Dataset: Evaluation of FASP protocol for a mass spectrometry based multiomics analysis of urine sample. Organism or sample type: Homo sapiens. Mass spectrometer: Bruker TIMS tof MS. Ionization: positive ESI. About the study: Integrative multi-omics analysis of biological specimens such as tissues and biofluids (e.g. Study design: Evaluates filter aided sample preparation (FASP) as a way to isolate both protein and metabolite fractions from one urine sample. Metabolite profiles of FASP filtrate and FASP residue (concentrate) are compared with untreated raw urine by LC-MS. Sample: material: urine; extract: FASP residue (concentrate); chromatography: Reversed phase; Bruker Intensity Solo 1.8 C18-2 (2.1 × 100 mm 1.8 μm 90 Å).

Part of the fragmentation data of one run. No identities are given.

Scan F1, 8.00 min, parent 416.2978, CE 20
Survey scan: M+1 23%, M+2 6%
msms = [
    (41.038,30),
    (44.049,22),
    (45.033,26),
    (46.065,22),
    (67.054,30),
    (133.100,17),
    (239.119,20),
    (240.115,26),
    (241.048,27),
    (416.298,100)
]

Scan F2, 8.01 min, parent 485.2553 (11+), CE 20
msms = [
    (59.049,100),
    (71.085,9),
    (123.004,6),
    (133.102,6),
    (149.057,8),
    (175.130,13),
    (191.069,12),
    (247.130,8),
    (309.225,15),
    (1258.549,6)
]

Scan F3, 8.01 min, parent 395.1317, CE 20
msms = [
    (43.018,100),
    (43.054,52),
    (45.035,64),
    (51.993,38),
    (55.017,30),
    (73.028,30),
    (121.063,30),
    (147.080,51),
    (165.089,30),
    (219.102,97)
]

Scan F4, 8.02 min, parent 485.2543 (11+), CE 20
msms = [
    (57.035,11),
    (59.049,100),
    (60.052,11),
    (117.092,10),
    (149.058,24),
    (163.071,9),
    (175.131,15),
    (233.171,9),
    (309.223,19),
    (311.180,9)
]

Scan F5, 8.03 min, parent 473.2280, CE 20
msms = [
    (85.028,34),
    (165.092,46),
    (183.102,32),
    (199.020,32),
    (199.110,32),
    (233.050,36),
    (249.077,50),
    (251.075,48),
    (296.089,33),
    (473.228,100)
]

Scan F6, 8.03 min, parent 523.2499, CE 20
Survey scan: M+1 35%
msms = [
    (43.017,20),
    (69.069,18),
    (131.085,20),
    (141.017,26),
    (171.114,19),
    (331.227,19),
    (346.194,23),
    (347.186,18),
    (453.683,19),
    (523.250,100)
]

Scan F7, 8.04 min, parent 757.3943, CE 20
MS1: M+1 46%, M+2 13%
msms = [
    (73.026,13),
    (345.177,14),
    (470.260,100),
    (471.265,53),
    (528.145,13),
    (595.346,31),
    (596.344,14),
    (609.754,12),
    (679.187,12),
    (757.394,91)
]

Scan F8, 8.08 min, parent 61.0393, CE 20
msms = [
    (51.022,100)
]

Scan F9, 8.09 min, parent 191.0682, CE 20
msms = [
    (43.018,49),
    (45.033,48),
    (77.038,59),
    (79.053,66),
    (89.038,42),
    (103.056,41),
    (133.061,43),
    (148.051,73),
    (160.051,42),
    (163.074,100)
]

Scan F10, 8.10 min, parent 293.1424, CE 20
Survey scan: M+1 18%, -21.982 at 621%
msms = [
    (43.054,54),
    (53.039,61),
    (55.054,41),
    (81.068,46),
    (103.057,48),
    (152.029,46),
    (189.055,46),
    (204.071,52),
    (218.089,78),
    (293.146,100)
]

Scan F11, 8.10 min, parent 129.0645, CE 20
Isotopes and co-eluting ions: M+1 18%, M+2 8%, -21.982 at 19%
msms = [
    (50.015,51),
    (51.022,100),
    (53.037,87),
    (56.051,49)
]

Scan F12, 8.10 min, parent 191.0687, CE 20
msms = [
    (55.017,18),
    (77.039,15),
    (79.053,19),
    (89.040,16),
    (91.053,18),
    (132.056,28),
    (147.043,15),
    (148.053,39),
    (163.073,100),
    (191.067,38)
]

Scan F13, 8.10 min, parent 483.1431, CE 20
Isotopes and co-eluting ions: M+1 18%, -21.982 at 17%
msms = [
    (44.051,9),
    (45.034,15),
    (95.083,8),
    (107.075,8),
    (115.049,8),
    (184.074,10),
    (238.140,11),
    (307.114,100),
    (308.119,10),
    (420.701,9)
]

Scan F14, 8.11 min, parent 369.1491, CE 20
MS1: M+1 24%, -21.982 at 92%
msms = [
    (53.039,20),
    (55.053,33),
    (85.029,22),
    (107.092,26),
    (111.042,34),
    (125.059,19),
    (193.085,29),
    (193.120,22),
    (194.118,21),
    (369.149,100)
]

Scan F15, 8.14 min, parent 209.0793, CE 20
msms = [
    (43.054,27),
    (44.049,100),
    (52.716,30),
    (53.038,19),
    (55.058,26),
    (56.060,19),
    (90.057,18),
    (91.054,52),
    (107.085,21),
    (145.098,22)
]

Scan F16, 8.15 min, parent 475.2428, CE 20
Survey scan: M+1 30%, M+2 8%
msms = [
    (43.018,9),
    (55.054,9),
    (110.071,10),
    (122.026,12),
    (165.053,8),
    (207.099,11),
    (253.139,10),
    (301.099,8),
    (411.197,13),
    (475.243,100)
]

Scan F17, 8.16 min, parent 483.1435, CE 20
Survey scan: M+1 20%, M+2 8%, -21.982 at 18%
msms = [
    (43.017,14),
    (45.032,9),
    (164.036,10),
    (189.051,8),
    (206.094,8),
    (210.134,8),
    (237.125,7),
    (307.112,100),
    (308.117,15),
    (483.143,22)
]

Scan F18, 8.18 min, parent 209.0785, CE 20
msms = [
    (44.050,87),
    (45.033,76),
    (55.053,68),
    (56.965,62),
    (84.081,85),
    (106.073,60),
    (117.068,79),
    (121.026,56),
    (121.101,81),
    (165.052,100)
]

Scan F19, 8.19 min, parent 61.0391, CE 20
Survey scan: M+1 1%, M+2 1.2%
msms = [
    (45.574,100),
    (55.905,100)
]

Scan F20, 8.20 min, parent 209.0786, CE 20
msms = [
    (43.018,86),
    (44.050,100),
    (53.038,68),
    (55.017,74),
    (55.054,67),
    (67.054,73),
    (105.068,50),
    (120.057,51),
    (124.121,63),
    (138.990,80)
]

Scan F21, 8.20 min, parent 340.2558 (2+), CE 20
msms = [
    (55.054,100),
    (100.111,26),
    (163.643,16),
    (210.147,38),
    (213.176,17),
    (213.678,10),
    (227.176,13),
    (326.279,14),
    (342.226,16),
    (343.304,48)
]

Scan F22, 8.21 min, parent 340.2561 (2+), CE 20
msms = [
    (55.054,100),
    (100.111,20),
    (182.152,18),
    (209.162,14),
    (210.147,39),
    (213.177,21),
    (227.174,27),
    (326.278,15),
    (343.304,43),
    (452.355,14)
]

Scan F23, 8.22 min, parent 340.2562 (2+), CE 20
msms = [
    (55.054,32),
    (100.111,30),
    (182.151,63),
    (209.163,36),
    (210.147,80),
    (213.177,43),
    (227.173,90),
    (276.726,32),
    (343.304,100),
    (452.357,25)
]

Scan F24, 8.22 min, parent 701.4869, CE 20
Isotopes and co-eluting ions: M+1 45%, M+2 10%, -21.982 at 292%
msms = [
    (149.057,2),
    (184.072,2),
    (192.070,1),
    (210.164,1),
    (213.165,1),
    (348.213,1),
    (349.087,2),
    (526.775,1),
    (644.924,1),
    (701.486,100)
]

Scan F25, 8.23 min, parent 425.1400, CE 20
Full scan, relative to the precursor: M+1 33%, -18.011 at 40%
msms = [
    (55.054,77),
    (141.016,63),
    (153.052,57),
    (165.055,81),
    (185.078,54),
    (207.100,79),
    (215.142,54),
    (231.098,57),
    (233.153,51),
    (425.139,100)
]

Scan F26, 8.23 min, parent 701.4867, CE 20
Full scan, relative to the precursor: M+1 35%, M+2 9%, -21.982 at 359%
msms = [
    (130.063,1),
    (149.060,2),
    (183.097,1),
    (184.071,1),
    (197.080,1),
    (249.066,1),
    (392.122,1),
    (449.052,1),
    (505.670,1),
    (701.488,100)
]

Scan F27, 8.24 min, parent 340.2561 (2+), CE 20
msms = [
    (100.111,33),
    (182.152,78),
    (209.163,43),
    (210.147,100),
    (213.176,79),
    (227.174,90),
    (276.725,35),
    (326.278,31),
    (343.304,94),
    (452.354,32)
]

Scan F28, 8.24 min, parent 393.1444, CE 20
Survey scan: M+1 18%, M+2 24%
msms = [
    (41.038,64),
    (42.033,58),
    (43.018,54),
    (55.054,56),
    (131.047,85),
    (179.015,84),
    (219.008,63),
    (262.051,100),
    (263.055,56),
    (308.054,100)
]

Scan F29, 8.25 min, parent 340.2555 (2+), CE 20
msms = [
    (100.111,35),
    (182.152,81),
    (209.163,40),
    (210.147,89),
    (213.176,52),
    (227.174,53),
    (276.726,30),
    (326.276,26),
    (343.304,100),
    (452.355,33)
]

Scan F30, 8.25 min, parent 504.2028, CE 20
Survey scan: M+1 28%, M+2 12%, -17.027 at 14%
msms = [
    (151.075,14),
    (153.053,14),
    (154.061,8),
    (169.083,9),
    (182.055,8),
    (194.057,5),
    (197.079,100),
    (198.082,10),
    (293.134,72),
    (294.139,18)
]
